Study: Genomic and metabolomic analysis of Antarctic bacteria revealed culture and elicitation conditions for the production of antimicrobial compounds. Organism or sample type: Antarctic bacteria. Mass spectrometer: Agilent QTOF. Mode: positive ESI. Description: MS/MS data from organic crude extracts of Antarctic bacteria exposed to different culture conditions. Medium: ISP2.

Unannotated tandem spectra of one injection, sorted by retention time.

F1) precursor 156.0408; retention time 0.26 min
55.957 | 60; 56.964 | 100; 65.040 | 83; 70.941 | 41; 139.901 | 59.

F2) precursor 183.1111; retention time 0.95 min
51.013 | 100; 54.022 | 91; 63.011 | 83; 66.020 | 15; 67.030 | 55; 68.033 | 51; 71.916 | 20; 76.001 | 35; 77.024 | 78; 78.018 | 29; 87.012 | 22; 91.022 | 19; 95.042 | 68; 102.024 | 30; 115.029 | 32; 119.041 | 16; 128.023 | 24; 128.036 | 35.

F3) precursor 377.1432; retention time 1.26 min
55.011 | 16; 77.025 | 18; 91.038 | 14; 103.035 | 56; 105.048 | 18; 118.048 | 20; 130.045 | 70; 131.040 | 21; 132.058 | 37; 141.020 | 18; 156.032 | 58; 157.047 | 83; 159.064 | 31; 170.040 | 31; 171.047 | 100; 172.056 | 27; 186.069 | 31; 199.036 | 23.

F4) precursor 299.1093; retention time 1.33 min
51.008 | 100; 55.919 | 48; 77.014 | 40; 79.033 | 65; 92.027 | 63; 92.971 | 57; 95.023 | 50; 104.019 | 60; 113.009 | 60; 115.021 | 81; 118.009 | 73; 127.025 | 49; 128.024 | 69; 130.031 | 44; 140.008 | 77; 144.041 | 41; 155.008 | 72; 156.012 | 100.

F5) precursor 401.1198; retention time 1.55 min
56.965 | 100; 98.974 | 20; 120.078 | 8; 124.992 | 55; 130.068 | 27; 131.068 | 23; 132.048 | 22; 140.049 | 24; 147.956 | 16; 163.120 | 21; 165.064 | 19; 169.068 | 22; 197.074 | 15; 270.083 | 17.

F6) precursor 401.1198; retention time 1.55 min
55.014 | 15; 56.048 | 18; 56.963 | 100; 68.047 | 48; 77.038 | 10; 80.998 | 57; 83.051 | 62; 83.953 | 21; 93.075 | 5; 95.061 | 12; 122.099 | 16; 123.014 | 11; 130.061 | 91; 140.044 | 24; 160.023 | 29; 167.070 | 17; 171.024 | 31; 294.096 | 23.

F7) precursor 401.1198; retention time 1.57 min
53.975 | 16; 56.965 | 100; 57.072 | 7; 70.953 | 42; 77.035 | 33; 80.046 | 23; 81.002 | 24; 92.052 | 8; 96.048 | 14; 109.065 | 13; 124.997 | 48; 127.979 | 18; 182.077 | 16; 183.086 | 43; 195.989 | 5; 221.073 | 13; 226.093 | 13; 284.086 | 26.

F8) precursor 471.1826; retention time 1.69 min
77.038 | 100; 81.031 | 61; 83.047 | 21; 101.013 | 21; 111.004 | 32; 112.076 | 30; 131.025 | 25; 132.037 | 54; 141.070 | 22; 182.068 | 37; 183.090 | 34; 184.107 | 23; 198.066 | 20; 221.067 | 23; 257.061 | 48; 309.105 | 21; 353.176 | 24; 368.076 | 20.

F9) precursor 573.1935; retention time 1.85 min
56.965 | 16; 69.035 | 20; 89.057 | 23; 98.971 | 19; 100.987 | 77; 124.990 | 100; 126.984 | 22; 127.995 | 6; 132.039 | 21; 143.002 | 8; 144.000 | 17; 168.084 | 18; 196.076 | 15; 254.113 | 11; 322.175 | 13; 390.115 | 24.

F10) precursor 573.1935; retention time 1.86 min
56.967 | 19; 98.974 | 55; 100.991 | 28; 104.982 | 35; 113.057 | 10; 124.990 | 100; 143.006 | 24; 144.000 | 23; 145.089 | 20; 166.061 | 17; 169.020 | 20; 187.129 | 4; 200.105 | 22; 212.102 | 16; 318.764 | 35; 382.193 | 23.

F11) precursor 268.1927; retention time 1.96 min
65.031 | 18; 66.040 | 20; 77.030 | 41; 80.040 | 20; 91.031 | 17; 91.045 | 27; 92.039 | 11; 106.053 | 13; 115.041 | 9; 117.043 | 23; 118.053 | 42; 128.050 | 16; 129.053 | 13; 131.048 | 12; 167.055 | 100; 168.062 | 58; 169.065 | 10; 182.074 | 18.

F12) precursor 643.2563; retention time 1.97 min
53.034 | 8; 57.031 | 5; 59.049 | 5; 69.035 | 5; 109.013 | 11; 110.055 | 5; 144.086 | 4; 175.108 | 13; 195.059 | 100; 196.061 | 9; 281.099 | 22; 367.132 | 10; 423.144 | 6.

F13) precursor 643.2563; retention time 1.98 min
98.061 | 27; 125.043 | 9; 127.034 | 10; 169.067 | 18; 172.067 | 30; 195.060 | 100; 211.131 | 9; 281.113 | 43; 282.095 | 13; 367.128 | 9.

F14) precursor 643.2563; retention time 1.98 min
69.023 | 16; 84.968 | 6; 109.015 | 30; 127.024 | 31; 195.040 | 100; 196.036 | 25; 196.065 | 3; 202.025 | 12; 213.058 | 13; 214.064 | 21; 215.025 | 3; 281.065 | 17; 282.071 | 26; 299.087 | 5; 300.072 | 11; 341.093 | 7; 601.830 | 7.

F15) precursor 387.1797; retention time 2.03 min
51.017 | 3; 77.030 | 41; 79.046 | 40; 91.043 | 9; 103.043 | 22; 105.059 | 100; 106.062 | 4.

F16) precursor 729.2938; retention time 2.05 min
69.025 | 8; 109.015 | 5; 127.027 | 5; 195.043 | 85; 196.043 | 13; 213.050 | 38; 241.067 | 6; 263.067 | 9; 281.068 | 100; 282.066 | 15; 283.067 | 6; 283.974 | 5; 299.081 | 9; 299.211 | 5; 314.810 | 8; 367.097 | 14; 368.097 | 7; 454.123 | 10.

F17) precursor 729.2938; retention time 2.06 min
57.027 | 10; 69.024 | 7; 110.015 | 9; 127.029 | 7; 153.985 | 4; 195.040 | 100; 196.046 | 18; 213.049 | 20; 281.068 | 92; 282.068 | 12; 282.087 | 6; 289.035 | 7; 299.074 | 14; 367.091 | 15; 368.088 | 6; 385.114 | 5; 453.103 | 8; 490.087 | 5.

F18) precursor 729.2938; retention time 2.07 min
69.024 | 10; 87.033 | 4; 109.009 | 9; 126.975 | 12; 151.090 | 4; 195.041 | 100; 196.046 | 7; 213.045 | 13; 281.067 | 60; 282.062 | 6; 299.070 | 9; 367.098 | 9; 386.096 | 5.

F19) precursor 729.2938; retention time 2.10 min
109.015 | 32; 181.030 | 3; 195.039 | 100; 196.041 | 14; 213.043 | 13; 281.065 | 47; 281.108 | 5; 282.065 | 17; 290.012 | 6; 299.067 | 11; 300.068 | 7; 305.126 | 8; 367.098 | 12; 368.094 | 5; 454.123 | 7.

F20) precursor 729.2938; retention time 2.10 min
81.062 | 17; 85.001 | 20; 87.034 | 21; 132.034 | 11; 142.032 | 26; 195.041 | 100; 196.040 | 11; 213.048 | 36; 215.031 | 9; 236.070 | 16; 251.092 | 22; 281.067 | 64; 282.064 | 27; 295.115 | 17; 300.083 | 8; 367.095 | 35; 369.095 | 13; 383.104 | 15.

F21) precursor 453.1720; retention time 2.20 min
57.069 | 42; 71.058 | 50; 81.067 | 58; 91.051 | 73; 98.981 | 74; 106.064 | 96; 109.067 | 13; 121.046 | 13; 135.081 | 21; 147.085 | 100; 174.053 | 23; 175.082 | 76; 177.064 | 15; 187.085 | 67.

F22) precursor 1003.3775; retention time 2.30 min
122.061 | 34; 124.996 | 97; 167.112 | 30; 173.063 | 96; 212.064 | 67; 297.061 | 77; 297.095 | 40; 298.070 | 47; 401.106 | 30; 469.130 | 100; 502.203 | 54; 532.012 | 62; 555.158 | 55; 556.182 | 34; 572.925 | 51; 573.185 | 46; 641.208 | 97; 817.327 | 34.

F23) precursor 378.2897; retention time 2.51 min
53.038 | 8; 55.054 | 41; 66.045 | 7; 80.048 | 9; 92.049 | 12; 93.056 | 57; 107.059 | 26; 108.064 | 11; 118.053 | 6; 119.058 | 23; 157.086 | 7; 167.071 | 100; 168.077 | 78; 169.084 | 9; 183.090 | 25; 184.097 | 79; 185.100 | 12; 195.089 | 17.

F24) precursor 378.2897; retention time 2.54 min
55.053 | 31; 77.038 | 5; 92.048 | 7; 93.056 | 30; 107.060 | 23; 108.065 | 10; 119.060 | 10; 143.072 | 5; 167.073 | 100; 168.079 | 42; 169.082 | 8; 183.088 | 11; 184.099 | 58; 185.101 | 5; 195.092 | 6; 210.100 | 3; 211.102 | 4.

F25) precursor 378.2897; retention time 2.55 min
55.062 | 32; 65.049 | 7; 66.057 | 4; 80.060 | 7; 83.098 | 5; 92.064 | 14; 93.073 | 15; 107.077 | 10; 108.086 | 9; 118.072 | 5; 119.079 | 14; 167.099 | 100; 168.105 | 57; 169.110 | 8; 183.120 | 11; 184.128 | 46; 185.132 | 9; 195.123 | 10.

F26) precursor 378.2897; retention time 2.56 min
55.063 | 25; 65.049 | 5; 81.072 | 6; 82.073 | 4; 83.100 | 5; 90.050 | 4; 92.066 | 16; 93.073 | 21; 107.077 | 24; 119.080 | 16; 166.094 | 9; 167.102 | 100; 168.108 | 38; 169.115 | 7; 183.123 | 15; 184.130 | 39; 185.133 | 9; 195.123 | 11.

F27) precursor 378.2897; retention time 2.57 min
55.064 | 42; 56.056 | 10; 80.063 | 13; 92.065 | 19; 93.074 | 39; 107.079 | 66; 108.088 | 13; 119.079 | 22; 121.087 | 9; 166.093 | 13; 167.102 | 88; 168.110 | 69; 169.120 | 15; 183.123 | 37; 184.131 | 100; 185.138 | 26; 195.122 | 33; 210.137 | 13.

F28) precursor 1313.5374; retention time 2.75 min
195.060 | 28; 281.096 | 100; 367.135 | 82; 453.167 | 71; 454.168 | 14; 539.203 | 63; 540.208 | 26; 625.236 | 66; 626.244 | 27; 711.277 | 45; 712.266 | 14; 797.320 | 30; 798.318 | 13; 883.346 | 23; 885.351 | 18; 969.386 | 28; 1056.428 | 13; 1313.545 | 94.

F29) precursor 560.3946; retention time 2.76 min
55.054 | 6; 107.059 | 6; 151.110 | 10; 212.104 | 13; 213.111 | 5; 302.137 | 10; 303.146 | 28; 304.154 | 66; 305.161 | 8; 330.170 | 16; 331.178 | 100; 332.182 | 48; 333.194 | 33; 334.194 | 9; 345.193 | 6; 359.204 | 8; 360.206 | 8; 388.243 | 5.

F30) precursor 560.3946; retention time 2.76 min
107.058 | 13; 151.111 | 14; 182.094 | 9; 261.137 | 10; 303.146 | 27; 304.156 | 70; 305.155 | 16; 316.154 | 7; 318.177 | 7; 330.171 | 18; 331.178 | 100; 332.183 | 33; 333.189 | 32; 334.196 | 7; 334.213 | 8; 345.190 | 10; 373.228 | 9; 417.290 | 13.

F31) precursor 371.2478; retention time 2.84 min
67.053 | 3; 156.079 | 9; 157.086 | 34; 158.093 | 11; 170.098 | 6; 182.097 | 15; 184.110 | 14; 185.118 | 4; 198.128 | 6; 324.170 | 4; 325.169 | 12; 339.182 | 100; 340.187 | 40; 341.196 | 5; 355.215 | 4; 356.206 | 3.

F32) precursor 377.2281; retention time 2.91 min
51.049 | 5; 55.052 | 10; 57.070 | 100; 58.072 | 17; 107.060 | 3; 109.006 | 3; 117.055 | 3; 119.062 | 9; 136.100 | 4; 143.049 | 7; 145.087 | 5; 167.078 | 8; 168.075 | 8; 174.030 | 3; 203.071 | 4; 224.039 | 10; 248.115 | 7.

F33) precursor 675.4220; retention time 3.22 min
83.047 | 54; 107.085 | 99; 108.087 | 52; 119.086 | 98; 133.095 | 36; 134.065 | 59; 135.079 | 53; 149.095 | 49; 157.055 | 56; 243.144 | 33; 324.318 | 37; 347.211 | 49; 381.230 | 100; 395.254 | 62; 411.268 | 32; 437.300 | 32; 510.314 | 29; 539.431 | 32.

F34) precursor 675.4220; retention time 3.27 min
53.035 | 42; 69.033 | 100; 83.050 | 15; 99.043 | 19; 105.067 | 66; 107.083 | 28; 119.046 | 20; 133.095 | 32; 158.057 | 17; 159.099 | 17; 174.126 | 39; 175.127 | 24; 263.031 | 16; 354.206 | 22; 381.253 | 24; 409.252 | 18; 426.303 | 20; 555.353 | 22.
